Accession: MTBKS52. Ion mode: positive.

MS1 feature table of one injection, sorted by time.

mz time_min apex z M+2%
452.248 11.15 2.0e1 - -
619.263 11.15 1.2e1 - -
112.965 11.16 1.4e1 - -
559.187 11.17 1.5e1 - -
240.108 11.17 1.1e1 - -
542.343 11.19 8.1e0 - -
111.985 11.20 1.7e1 - -
559.178 11.20 1.1e1 - -
130.969 11.20 3.0e1 - -
140.995 11.20 1.7e1 - -
112.521 11.20 1.3e1 - -
334.252 11.21 5.0e1 - -
487.253 11.21 3.7e1 - -
335.262 11.21 1.9e1 - -
632.205 11.21 1.8e1 - -
110.019 11.22 3.8e1 - -
561.283 11.22 3.1e1 - -
186.959 11.23 3.6e1 - -
633.219 11.23 2.9e1 - -
506.271 11.23 1.2e1 - -
101.509 11.23 1.2e1 - -
128.952 11.24 3.6e1 - -
469.258 11.24 2.2e1 - -
558.186 11.24 2.1e1 - -
154.992 11.25 2.0e1 - -
112.518 11.25 1.7e1 - -
601.275 11.25 1.4e1 - -
497.319 11.26 2.8e1 - -
140.968 11.26 1.0e1 - -
334.259 11.27 4.3e1 - -
337.284 11.27 2.6e1 - -
637.228 11.28 1.6e1 - -
117.969 11.28 1.4e1 - -
354.282 11.30 1.7e1 - -
581.292 11.30 1.5e1 - -
142.989 11.30 8.1e0 - -
243.890 11.31 1.0e1 - -
139.990 11.33 4.3e1 - -
337.277 11.33 2.2e1 - -
100.014 11.33 1.3e1 - -
